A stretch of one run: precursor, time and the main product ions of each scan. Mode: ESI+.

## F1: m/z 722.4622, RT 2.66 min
161.007: 0.582 | 228.079: 0.436 | 248.189: 0.527 | 290.188: 0.836 | 313.033: 0.536 | 334.213: 0.400 | 335.225: 0.427 | 359.104: 0.464 | 365.147: 0.382 | 397.256: 0.454 | 440.200: 0.382 | 497.204: 0.746 | 528.323: 1.000 | 569.203: 0.436

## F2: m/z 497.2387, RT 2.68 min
97.032: 0.213 | 145.055: 0.193 | 183.091: 0.201 | 186.972: 0.063 | 233.072: 0.205 | 267.150: 0.157 | 271.090: 0.138 | 350.202: 0.134 | 368.101: 0.091 | 419.225: 0.098 | 433.065: 0.173 | 495.223: 0.618 | 495.254: 0.701 | 497.236: 1.000

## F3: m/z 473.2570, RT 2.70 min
89.066: 0.082 | 103.042: 0.091 | 133.087: 0.353 | 177.111: 0.159 | 191.094: 0.072 | 209.098: 0.094 | 221.137: 0.096 | 239.106: 0.095 | 309.176: 0.087 | 316.108: 0.085 | 414.242: 0.124 | 415.267: 0.082 | 459.221: 0.215 | 459.278: 1.000

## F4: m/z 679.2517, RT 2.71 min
95.050: 0.078 | 286.113: 0.085 | 299.125: 0.106 | 337.111: 0.363 | 338.087: 0.079 | 338.122: 0.087 | 344.121: 0.079 | 353.914: 0.081 | 365.079: 0.206 | 365.135: 1.000 | 366.145: 0.199 | 369.224: 0.087 | 386.068: 0.078 | 411.147: 0.099

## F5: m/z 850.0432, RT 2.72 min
229.116: 0.154 | 248.921: 0.147 | 320.928: 0.109 | 378.050: 0.126 | 521.920: 0.104 | 563.960: 0.102 | 570.219: 0.116 | 675.948: 0.164 | 807.954: 0.408 | 808.002: 1.000 | 809.026: 0.116 | 848.342: 0.102 | 848.385: 0.114 | 850.032: 0.347

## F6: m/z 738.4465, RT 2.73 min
196.077: 0.069 | 203.115: 0.065 | 209.132: 0.060 | 218.121: 0.072 | 306.199: 0.071 | 331.104: 0.086 | 389.242: 0.084 | 423.138: 0.069 | 423.205: 0.077 | 470.301: 0.226 | 514.321: 0.186 | 558.328: 0.075 | 646.410: 0.082 | 738.447: 1.000

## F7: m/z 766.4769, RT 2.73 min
167.073: 0.071 | 181.052: 0.111 | 185.124: 0.082 | 334.214: 0.084 | 343.113: 0.096 | 440.283: 0.118 | 484.301: 0.193 | 485.308: 0.119 | 507.101: 0.083 | 528.346: 0.125 | 616.400: 0.075 | 660.424: 0.075 | 759.162: 0.085 | 766.480: 1.000

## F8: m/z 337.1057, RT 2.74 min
193.115: 0.980 | 314.110: 0.569 | 317.145: 0.961 | 318.166: 0.784 | 319.292: 1.000 | 334.410: 0.470

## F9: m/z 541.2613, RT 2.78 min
181.051: 0.111 | 197.044: 0.138 | 247.248: 0.114 | 263.120: 0.114 | 265.103: 0.116 | 321.152: 0.118 | 331.141: 0.109 | 337.115: 0.102 | 337.142: 0.114 | 389.152: 0.109 | 505.243: 0.134 | 539.251: 0.401 | 539.274: 0.428 | 541.269: 1.000

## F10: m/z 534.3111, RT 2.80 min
103.038: 0.271 | 161.116: 0.217 | 265.109: 0.226 | 265.163: 0.199 | 279.021: 0.213 | 291.096: 0.376 | 291.123: 0.253 | 327.224: 0.235 | 337.105: 1.000 | 401.114: 0.204 | 481.165: 0.244 | 517.210: 0.407 | 517.270: 0.289 | 518.277: 0.258

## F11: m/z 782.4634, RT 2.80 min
161.062: 0.084 | 193.126: 0.084 | 232.163: 0.081 | 235.165: 0.078 | 245.123: 0.078 | 269.129: 0.083 | 281.209: 0.070 | 325.232: 0.073 | 346.208: 0.080 | 382.219: 0.073 | 427.268: 0.084 | 430.916: 0.091 | 514.336: 0.130 | 782.472: 1.000

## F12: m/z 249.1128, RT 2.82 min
143.075: 0.056 | 156.070: 0.112 | 164.029: 0.075 | 170.078: 0.079 | 173.068: 0.069 | 187.076: 0.048 | 189.098: 0.072 | 191.056: 0.059 | 199.006: 0.069 | 203.033: 0.051 | 205.083: 0.065 | 216.063: 0.038 | 231.108: 0.097 | 249.109: 1.000

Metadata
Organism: Homo sapiens
Mass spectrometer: maXis
Study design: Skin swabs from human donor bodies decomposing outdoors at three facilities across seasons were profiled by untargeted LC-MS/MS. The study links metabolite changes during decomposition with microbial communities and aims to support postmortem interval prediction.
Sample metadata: method: reverse phase C18, positive ESI, maXis II; material: skin swab; extract: 80% methanol; treatment: decomposition of donor body outdoors; clinical group: deceased
Project: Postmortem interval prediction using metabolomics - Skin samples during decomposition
